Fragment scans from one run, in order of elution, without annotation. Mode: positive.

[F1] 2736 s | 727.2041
mz:184.0676 int:23 / mz:339.2799 int:11 / mz:398.3634 int:9 / mz:399.3980 int:3 / mz:543.5811 int:21 / mz:544.5928 int:9 / mz:547.5439 int:3 / mz:548.5851 int:3 / mz:561.4620 int:3 / mz:562.5437 int:4 / mz:591.6079 int:4 / mz:629.6249 int:4 / mz:664.6259 int:3 / mz:667.5890 int:95 / mz:668.5118 int:47 / mz:669.5608 int:5 / mz:681.5465 int:62 / mz:682.5455 int:100 / mz:708.8199 int:6 / mz:709.7043 int:14

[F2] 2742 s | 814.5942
mz:627.6143 int:11 / mz:628.6437 int:15 / mz:629.6241 int:100 / mz:630.2778 int:5

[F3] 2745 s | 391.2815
mz:113.0520 int:34 / mz:148.9741 int:100 / mz:166.9774 int:23 / mz:261.0516 int:22 / mz:279.1205 int:98 / mz:373.2966 int:7

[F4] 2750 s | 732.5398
mz:184.0403 int:100 / mz:184.9870 int:27 / mz:186.0131 int:10

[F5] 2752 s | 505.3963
mz:281.1869 int:12 / mz:283.1459 int:11 / mz:291.2600 int:13 / mz:305.0670 int:13 / mz:311.1719 int:9 / mz:343.1367 int:8 / mz:391.3289 int:10 / mz:401.1189 int:15 / mz:405.4043 int:7 / mz:415.1868 int:8 / mz:424.4512 int:10 / mz:427.4946 int:11 / mz:431.3720 int:19 / mz:442.4037 int:20 / mz:445.3127 int:38 / mz:447.3236 int:25 / mz:459.2729 int:20 / mz:460.2844 int:97 / mz:460.9576 int:10 / mz:463.0358 int:11 / mz:469.4621 int:15 / mz:470.3351 int:12 / mz:477.5416 int:11 / mz:486.5051 int:23 / mz:487.4378 int:100 / mz:488.4456 int:29 / mz:489.3524 int:11 / mz:496.8056 int:14

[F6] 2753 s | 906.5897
mz:287.0271 int:26 / mz:341.1525 int:28 / mz:355.0779 int:53 / mz:429.1532 int:79 / mz:430.2561 int:27 / mz:503.3275 int:12 / mz:522.5585 int:13 / mz:599.4684 int:11 / mz:601.6438 int:30 / mz:627.6508 int:29 / mz:639.2398 int:11 / mz:646.6021 int:27 / mz:647.4833 int:12 / mz:649.6427 int:10 / mz:662.6527 int:15 / mz:688.5651 int:12 / mz:721.6930 int:28 / mz:807.5010 int:17 / mz:808.7502 int:12 / mz:825.8291 int:15 / mz:843.8973 int:15 / mz:846.6263 int:13 / mz:848.7728 int:77 / mz:861.6915 int:19 / mz:864.6410 int:12 / mz:888.7208 int:100 / mz:889.7063 int:22 / mz:890.3257 int:10

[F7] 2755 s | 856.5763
mz:183.9961 int:100 / mz:570.3224 int:3 / mz:577.6193 int:4 / mz:628.5942 int:4 / mz:671.5476 int:33 / mz:769.5179 int:43 / mz:798.5953 int:6 / mz:838.7153 int:5

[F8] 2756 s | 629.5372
mz:269.2378 int:5 / mz:270.2246 int:7 / mz:271.3045 int:4 / mz:341.3137 int:61 / mz:342.2849 int:100 / mz:343.2827 int:56 / mz:344.1889 int:4

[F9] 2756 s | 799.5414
mz:95.0851 int:6 / mz:120.9655 int:12 / mz:124.0356 int:4 / mz:124.9992 int:5 / mz:184.0721 int:100 / mz:185.0757 int:9 / mz:193.0365 int:3 / mz:195.0015 int:49 / mz:196.0054 int:7 / mz:197.0051 int:4 / mz:205.0359 int:6 / mz:222.0122 int:60 / mz:223.0170 int:6 / mz:287.2348 int:4 / mz:341.3035 int:12 / mz:343.2616 int:4 / mz:578.5153 int:12 / mz:604.5339 int:10 / mz:605.5375 int:8 / mz:627.5263 int:6 / mz:669.0376 int:3 / mz:781.5707 int:3

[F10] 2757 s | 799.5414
mz:184.0699 int:4 / mz:222.0558 int:4 / mz:341.2510 int:6 / mz:343.2299 int:5 / mz:578.5961 int:3 / mz:604.5974 int:14 / mz:605.6217 int:3 / mz:614.5691 int:10 / mz:626.6464 int:3 / mz:627.5950 int:100 / mz:628.6259 int:5 / mz:781.7163 int:12

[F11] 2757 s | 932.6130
mz:184.0727 int:11 / mz:268.9759 int:3 / mz:286.9887 int:100 / mz:287.9930 int:20 / mz:341.2970 int:4 / mz:733.2807 int:3 / mz:806.8631 int:3 / mz:859.1138 int:3

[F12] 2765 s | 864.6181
mz:184.0031 int:10 / mz:521.5951 int:5 / mz:540.4523 int:5 / mz:562.9596 int:3 / mz:566.3909 int:4 / mz:568.3669 int:7 / mz:603.5660 int:3 / mz:651.7250 int:4 / mz:652.7672 int:4 / mz:653.6227 int:4 / mz:679.6051 int:100 / mz:776.6248 int:3 / mz:777.6218 int:3 / mz:779.6285 int:13 / mz:801.1598 int:11 / mz:801.7849 int:4 / mz:805.6887 int:10 / mz:806.6183 int:79 / mz:832.6841 int:5 / mz:846.7269 int:35

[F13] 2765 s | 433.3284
mz:98.9837 int:100 / mz:149.0224 int:35 / mz:208.9515 int:10 / mz:210.9490 int:11

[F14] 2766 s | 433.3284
mz:85.0818 int:31 / mz:99.1117 int:16 / mz:127.0822 int:52 / mz:141.0826 int:60 / mz:148.9827 int:19 / mz:211.0017 int:6 / mz:275.0551 int:100 / mz:275.7906 int:3 / mz:289.1041 int:95 / mz:293.1339 int:26 / mz:307.1778 int:24 / mz:318.8611 int:7 / mz:320.9043 int:43 / mz:321.8712 int:4 / mz:322.8857 int:30 / mz:345.0588 int:5 / mz:415.3516 int:12

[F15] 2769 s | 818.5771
mz:184.0384 int:38 / mz:198.9664 int:7 / mz:505.3824 int:4 / mz:516.3828 int:5 / mz:534.2520 int:4 / mz:548.3283 int:15 / mz:549.3533 int:4 / mz:601.5863 int:6 / mz:604.7045 int:6 / mz:619.8115 int:4 / mz:632.6701 int:4 / mz:633.6505 int:100 / mz:635.6750 int:7 / mz:677.7002 int:17 / mz:678.6346 int:5 / mz:695.6260 int:3 / mz:755.6979 int:4 / mz:758.6023 int:4 / mz:759.5928 int:31 / mz:760.6149 int:9 / mz:773.8652 int:3 / mz:775.5264 int:17 / mz:776.6542 int:3 / mz:786.6339 int:7 / mz:800.6400 int:27 / mz:801.6747 int:8

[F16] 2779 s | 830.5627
mz:184.0158 int:100 / mz:184.8866 int:3 / mz:385.2842 int:20 / mz:446.3277 int:37 / mz:562.4261 int:3 / mz:635.6340 int:4 / mz:645.5327 int:4 / mz:646.5560 int:9 / mz:647.6488 int:5 / mz:769.6355 int:5 / mz:770.5552 int:53 / mz:771.5389 int:21 / mz:812.6240 int:27

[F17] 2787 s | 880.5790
mz:184.0321 int:100 / mz:575.5737 int:4 / mz:628.6405 int:3 / mz:636.7201 int:5 / mz:695.6510 int:6 / mz:793.5754 int:44 / mz:794.7037 int:3 / mz:799.7736 int:4 / mz:820.7150 int:6 / mz:821.6854 int:12 / mz:822.7389 int:3 / mz:835.6678 int:3 / mz:844.9891 int:3 / mz:862.7377 int:25 / mz:863.5527 int:4

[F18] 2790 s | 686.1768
mz:149.0440 int:4 / mz:184.0721 int:6 / mz:221.0835 int:3 / mz:223.0622 int:53 / mz:225.0415 int:18 / mz:281.0497 int:39 / mz:285.0081 int:21 / mz:297.0819 int:6 / mz:299.0602 int:48 / mz:341.0161 int:9 / mz:355.0679 int:100 / mz:359.0272 int:16 / mz:429.0868 int:15

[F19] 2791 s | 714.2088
mz:355.1158 int:17 / mz:371.1201 int:17 / mz:573.5283 int:100 / mz:574.1789 int:5 / mz:655.5366 int:6

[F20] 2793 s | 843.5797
mz:105.0110 int:5 / mz:174.0084 int:6 / mz:176.7819 int:6 / mz:184.0720 int:100 / mz:185.0751 int:12 / mz:186.0760 int:9 / mz:193.0360 int:45 / mz:220.0412 int:5 / mz:221.0670 int:66 / mz:236.9873 int:5 / mz:265.0031 int:5 / mz:274.9435 int:5 / mz:280.9072 int:6 / mz:319.0334 int:5 / mz:433.1431 int:6 / mz:613.2744 int:6 / mz:789.8542 int:6

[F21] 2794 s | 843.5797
mz:184.0551 int:9 / mz:193.0164 int:6 / mz:199.0402 int:4 / mz:221.0549 int:19 / mz:423.3593 int:4 / mz:454.3850 int:10 / mz:459.5187 int:6 / mz:483.4688 int:4 / mz:528.6307 int:4 / mz:544.5387 int:4 / mz:583.6259 int:77 / mz:603.4800 int:14 / mz:624.7470 int:4 / mz:651.6865 int:88 / mz:656.7261 int:10 / mz:657.6149 int:6 / mz:658.7318 int:65 / mz:660.6420 int:6 / mz:671.6998 int:5 / mz:700.8644 int:4 / mz:780.9987 int:4 / mz:783.7756 int:9 / mz:784.6022 int:7 / mz:799.3887 int:4 / mz:810.5383 int:4 / mz:811.6674 int:8 / mz:815.7434 int:5 / mz:825.6874 int:100

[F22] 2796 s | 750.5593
mz:183.9814 int:100 / mz:362.2662 int:3 / mz:392.2940 int:4 / mz:496.3361 int:9 / mz:497.3640 int:10 / mz:498.3538 int:9 / mz:609.5079 int:51 / mz:732.5724 int:73

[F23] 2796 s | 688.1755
mz:124.9987 int:7 / mz:149.0435 int:9 / mz:184.0721 int:100 / mz:223.0620 int:85 / mz:224.0619 int:22 / mz:225.0421 int:68 / mz:226.0408 int:23 / mz:227.0383 int:27 / mz:266.9994 int:10 / mz:281.0491 int:65 / mz:282.0505 int:29 / mz:283.0471 int:40 / mz:285.0082 int:54 / mz:286.0087 int:26 / mz:287.0048 int:34 / mz:299.0599 int:88 / mz:300.0605 int:33 / mz:301.0572 int:57 / mz:341.0148 int:13 / mz:342.0174 int:8 / mz:343.0118 int:11 / mz:355.0674 int:60 / mz:356.0681 int:29 / mz:357.0650 int:73 / mz:359.0262 int:29 / mz:360.0265 int:9 / mz:361.0234 int:27 / mz:431.0856 int:9

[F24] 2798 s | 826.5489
mz:183.9782 int:44 / mz:185.0560 int:4 / mz:524.4691 int:3 / mz:627.5793 int:84 / mz:641.5740 int:34 / mz:654.6198 int:5 / mz:685.6621 int:4 / mz:725.5712 int:6 / mz:739.3186 int:4 / mz:741.6488 int:4 / mz:766.7207 int:5 / mz:767.5693 int:23 / mz:768.6316 int:8 / mz:807.6670 int:6 / mz:808.6161 int:100 / mz:809.4448 int:7

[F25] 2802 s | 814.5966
mz:544.4346 int:17 / mz:627.6635 int:9 / mz:628.7032 int:15 / mz:629.6400 int:100 / mz:673.6254 int:30 / mz:756.6599 int:7 / mz:782.6356 int:6

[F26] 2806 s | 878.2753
mz:104.1063 int:3 / mz:124.9991 int:4 / mz:146.9810 int:10 / mz:184.0719 int:100 / mz:285.0082 int:3 / mz:305.9788 int:13 / mz:355.0666 int:12 / mz:695.4957 int:18 / mz:791.4611 int:5

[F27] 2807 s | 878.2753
mz:184.0944 int:5 / mz:266.9986 int:7 / mz:280.9994 int:21 / mz:297.1281 int:4 / mz:340.9957 int:13 / mz:355.0369 int:100 / mz:371.1107 int:26 / mz:389.1204 int:3 / mz:429.1004 int:25 / mz:445.1652 int:25 / mz:503.0807 int:25 / mz:519.3208 int:8 / mz:576.6401 int:3 / mz:577.3076 int:9 / mz:593.1118 int:4 / mz:695.7059 int:6 / mz:791.6251 int:5 / mz:814.0737 int:6 / mz:815.1951 int:49 / mz:818.6561 int:6 / mz:819.5756 int:32 / mz:859.7216 int:5 / mz:860.5388 int:10

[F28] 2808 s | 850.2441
mz:120.9654 int:25 / mz:124.0364 int:8 / mz:124.9991 int:6 / mz:184.0719 int:100 / mz:185.0758 int:5 / mz:222.0121 int:48 / mz:223.0159 int:8

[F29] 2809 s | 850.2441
mz:183.9965 int:10 / mz:221.9286 int:36 / mz:222.9539 int:9 / mz:267.0277 int:6 / mz:281.0096 int:13 / mz:341.0098 int:8 / mz:355.0496 int:64 / mz:371.0875 int:20 / mz:429.0822 int:15 / mz:445.1335 int:19 / mz:503.2039 int:15 / mz:519.1533 int:8 / mz:577.1497 int:11 / mz:605.6588 int:6 / mz:627.7080 int:5 / mz:628.6108 int:8 / mz:629.6199 int:4 / mz:650.5867 int:21 / mz:651.6004 int:6 / mz:665.7037 int:5 / mz:747.6254 int:4 / mz:748.6589 int:23 / mz:749.6697 int:6 / mz:790.6913 int:5 / mz:815.1577 int:100 / mz:816.0306 int:4 / mz:831.7017 int:19 / mz:832.6626 int:29

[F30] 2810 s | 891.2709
mz:573.9859 int:17 / mz:605.6666 int:25 / mz:606.4041 int:48 / mz:607.4079 int:71 / mz:627.6598 int:45 / mz:628.6689 int:28 / mz:630.5663 int:42 / mz:631.6140 int:32 / mz:636.0653 int:19 / mz:692.5905 int:24 / mz:704.7513 int:25 / mz:705.7463 int:100 / mz:706.7307 int:46 / mz:729.7677 int:17 / mz:757.7474 int:17 / mz:793.6610 int:23 / mz:803.6444 int:25 / mz:805.5864 int:15 / mz:806.5106 int:19 / mz:809.6422 int:30 / mz:828.6210 int:20 / mz:830.6510 int:28 / mz:831.7212 int:25 / mz:832.6925 int:83 / mz:833.8398 int:38 / mz:858.5824 int:32 / mz:872.7932 int:82 / mz:873.5594 int:47

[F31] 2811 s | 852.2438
mz:267.0143 int:3 / mz:281.0349 int:8 / mz:282.0564 int:4 / mz:341.0889 int:3 / mz:355.1208 int:23 / mz:356.1308 int:10 / mz:357.1498 int:20 / mz:371.2346 int:6 / mz:372.1312 int:5 / mz:373.1922 int:6 / mz:429.2024 int:4 / mz:430.2128 int:5 / mz:431.2149 int:5 / mz:445.2830 int:6 / mz:446.1568 int:5 / mz:447.2501 int:12 / mz:503.2594 int:6 / mz:504.2747 int:3 / mz:505.1478 int:9 / mz:521.1194 int:3 / mz:578.2406 int:3 / mz:579.2448 int:6 / mz:792.7435 int:3 / mz:793.6432 int:6 / mz:815.7318 int:7 / mz:817.1653 int:100 / mz:834.7264 int:5

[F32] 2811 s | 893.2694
mz:436.3845 int:22 / mz:502.4246 int:18 / mz:521.4601 int:32 / mz:564.3210 int:27 / mz:575.6294 int:22 / mz:605.7948 int:36 / mz:611.5890 int:33 / mz:629.7727 int:23 / mz:633.5624 int:26 / mz:684.7162 int:16 / mz:699.5182 int:17 / mz:704.7494 int:18 / mz:707.6110 int:38 / mz:725.8070 int:22 / mz:747.6826 int:28 / mz:752.6471 int:22 / mz:755.6582 int:17 / mz:792.2830 int:33 / mz:808.6310 int:29 / mz:812.1641 int:27 / mz:832.9402 int:28 / mz:833.8529 int:30 / mz:834.4656 int:16 / mz:835.7845 int:25 / mz:837.6244 int:43 / mz:847.8746 int:25 / mz:857.4945 int:18 / mz:875.2257 int:100

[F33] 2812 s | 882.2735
mz:184.0621 int:20 / mz:281.1664 int:19 / mz:343.0151 int:14 / mz:355.1231 int:56 / mz:356.0892 int:58 / mz:357.1240 int:100 / mz:358.0770 int:38 / mz:359.1326 int:24 / mz:371.2174 int:13 / mz:373.2077 int:14 / mz:374.0063 int:19 / mz:431.0789 int:28 / mz:432.1631 int:12 / mz:445.2465 int:13 / mz:447.1660 int:21 / mz:448.1550 int:19 / mz:449.2089 int:11 / mz:504.2467 int:15 / mz:505.2118 int:17 / mz:506.2023 int:26 / mz:577.5154 int:14 / mz:794.6312 int:23 / mz:795.6665 int:33 / mz:818.5367 int:24 / mz:819.3250 int:95 / mz:822.6450 int:11 / mz:824.7842 int:19 / mz:864.6476 int:13

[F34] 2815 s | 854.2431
mz:184.0342 int:17 / mz:281.0779 int:4 / mz:282.1811 int:4 / mz:282.9966 int:7 / mz:355.1298 int:13 / mz:356.0858 int:20 / mz:357.1127 int:20 / mz:358.1369 int:12 / mz:359.1791 int:5 / mz:371.3330 int:4 / mz:373.1416 int:9 / mz:431.2067 int:8 / mz:446.2519 int:5 / mz:447.3264 int:9 / mz:448.2015 int:4 / mz:449.1277 int:5 / mz:505.1790 int:10 / mz:506.2557 int:5 / mz:507.3796 int:6 / mz:579.2971 int:7 / mz:581.2729 int:8 / mz:669.7208 int:6 / mz:671.6771 int:5 / mz:794.6180 int:8 / mz:795.6823 int:21 / mz:818.6412 int:35 / mz:819.2936 int:100 / mz:836.5392 int:8

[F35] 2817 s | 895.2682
mz:184.0704 int:21 / mz:556.5895 int:20 / mz:566.4152 int:22 / mz:607.4412 int:21 / mz:610.6537 int:35 / mz:613.5658 int:32 / mz:627.7192 int:19 / mz:629.8035 int:25 / mz:635.6930 int:63 / mz:651.6703 int:93 / mz:695.6047 int:25 / mz:709.7539 int:18 / mz:710.7721 int:29 / mz:728.7249 int:18 / mz:750.7472 int:18 / mz:753.1550 int:21 / mz:797.7181 int:35 / mz:832.7906 int:28 / mz:834.7737 int:55 / mz:835.7192 int:100 / mz:836.6069 int:48 / mz:837.8588 int:25 / mz:858.6787 int:21 / mz:859.7269 int:25 / mz:863.8414 int:18 / mz:873.1648 int:31 / mz:876.8711 int:53 / mz:877.7726 int:94

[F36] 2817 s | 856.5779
mz:183.9766 int:100 / mz:671.5760 int:8 / mz:769.5543 int:17 / mz:796.5415 int:4 / mz:838.6440 int:5

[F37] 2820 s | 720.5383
mz:184.0720 int:100 / mz:185.0757 int:25 / mz:186.0764 int:10

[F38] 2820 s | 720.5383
mz:184.0288 int:100 / mz:185.0438 int:32 / mz:186.0551 int:11 / mz:596.5314 int:5 / mz:702.6533 int:4

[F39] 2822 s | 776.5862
mz:184.0057 int:20 / mz:392.3149 int:5 / mz:497.3990 int:3 / mz:591.6150 int:4 / mz:635.5953 int:100 / mz:717.5474 int:4 / mz:718.6970 int:12 / mz:758.6407 int:12

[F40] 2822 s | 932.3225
mz:166.8645 int:3 / mz:184.0728 int:10 / mz:188.1069 int:4 / mz:208.7784 int:3 / mz:230.0909 int:3 / mz:286.9883 int:100 / mz:287.9920 int:12 / mz:344.0372 int:3 / mz:394.8097 int:3 / mz:417.9305 int:4 / mz:538.0065 int:3 / mz:631.5725 int:3

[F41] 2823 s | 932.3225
mz:287.0169 int:100 / mz:287.9093 int:27 / mz:305.8105 int:4 / mz:321.0729 int:5 / mz:348.2036 int:6 / mz:349.1631 int:5 / mz:350.1690 int:5 / mz:599.4980 int:6 / mz:606.7595 int:4 / mz:623.6627 int:6 / mz:627.5532 int:34 / mz:628.6906 int:5 / mz:647.2774 int:9 / mz:648.2645 int:8 / mz:668.9363 int:5 / mz:672.6365 int:12 / mz:694.6465 int:4 / mz:833.7850 int:5 / mz:843.9393 int:5 / mz:845.5293 int:6 / mz:872.9054 int:7 / mz:874.7189 int:11 / mz:887.6921 int:5 / mz:896.5284 int:6 / mz:898.6427 int:4 / mz:900.7273 int:6 / mz:914.4382 int:55 / mz:915.3447 int:8

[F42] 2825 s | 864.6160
mz:184.1054 int:6 / mz:237.8195 int:15 / mz:402.4579 int:4 / mz:522.4933 int:3 / mz:524.3716 int:4 / mz:540.6455 int:12 / mz:610.4175 int:3 / mz:623.5153 int:8 / mz:628.7058 int:3 / mz:651.6208 int:5 / mz:665.7287 int:26 / mz:679.6924 int:51 / mz:723.5740 int:11 / mz:763.5480 int:24 / mz:779.6670 int:23 / mz:804.4633 int:11 / mz:805.5592 int:9 / mz:806.6033 int:100 / mz:828.6746 int:7 / mz:846.6622 int:41

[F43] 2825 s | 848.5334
mz:184.0560 int:3 / mz:221.9792 int:100 / mz:603.6694 int:8 / mz:604.6041 int:36 / mz:627.6165 int:24 / mz:649.5934 int:75 / mz:653.6395 int:16 / mz:747.5951 int:81 / mz:789.6726 int:4 / mz:830.7448 int:5

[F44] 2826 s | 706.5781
mz:124.9990 int:3 / mz:184.0721 int:100 / mz:185.0758 int:26 / mz:186.0766 int:20

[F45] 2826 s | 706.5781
mz:184.0369 int:100 / mz:184.9760 int:37 / mz:186.0132 int:26 / mz:186.9298 int:5 / mz:688.6495 int:16

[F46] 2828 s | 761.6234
mz:183.9836 int:100 / mz:185.0380 int:19 / mz:186.0570 int:4 / mz:194.9223 int:3 / mz:281.2196 int:4 / mz:357.0856 int:3 / mz:431.1295 int:4 / mz:505.3239 int:3 / mz:506.1853 int:4 / mz:523.4983 int:9 / mz:576.5917 int:22 / mz:578.6404 int:5 / mz:590.5793 int:4 / mz:619.6060 int:10 / mz:620.6151 int:48 / mz:621.5287 int:6 / mz:633.4321 int:3 / mz:700.6140 int:5 / mz:701.6478 int:5 / mz:702.5959 int:20 / mz:703.6444 int:5 / mz:718.4808 int:45 / mz:719.3339 int:4 / mz:725.7513 int:4 / mz:743.6273 int:33 / mz:744.4991 int:5

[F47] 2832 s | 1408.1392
mz:703.6178 int:58 / mz:704.6146 int:100 / mz:705.6271 int:54 / mz:718.6305 int:4 / mz:719.6448 int:3 / mz:886.6887 int:28 / mz:887.7445 int:69 / mz:888.7275 int:54

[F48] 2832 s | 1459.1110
mz:703.6094 int:54 / mz:717.6218 int:3 / mz:756.5894 int:82 / mz:770.6159 int:8 / mz:939.6404 int:100 / mz:940.5428 int:5

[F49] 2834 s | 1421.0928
mz:703.6406 int:58 / mz:717.7399 int:3 / mz:718.6162 int:71 / mz:732.6514 int:8 / mz:901.6603 int:100 / mz:902.3696 int:4

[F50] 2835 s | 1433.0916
mz:703.6469 int:56 / mz:717.6339 int:3 / mz:730.5791 int:77 / mz:744.6102 int:9 / mz:913.6406 int:100 / mz:914.3630 int:4

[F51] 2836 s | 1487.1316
mz:703.6600 int:29 / mz:704.6671 int:51 / mz:705.6675 int:32 / mz:718.6841 int:5 / mz:719.7338 int:3 / mz:730.7299 int:9 / mz:731.6573 int:12 / mz:756.6321 int:15 / mz:757.6335 int:16 / mz:770.6971 int:3 / mz:782.6442 int:49 / mz:783.6572 int:97 / mz:784.6702 int:59 / mz:796.7510 int:5 / mz:797.8064 int:8 / mz:798.7081 int:8 / mz:886.7378 int:3 / mz:887.8728 int:3 / mz:965.7777 int:35 / mz:966.7477 int:100 / mz:967.7361 int:90 / mz:1428.1279 int:6

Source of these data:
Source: Mus musculus
Mass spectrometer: LTQ Orbitrap Velos Pro
Sample: material: lung; method: lipidomics LC-MS/MS positive mode, LTQ Orbitrap Velos Pro; time: 7 days
Project: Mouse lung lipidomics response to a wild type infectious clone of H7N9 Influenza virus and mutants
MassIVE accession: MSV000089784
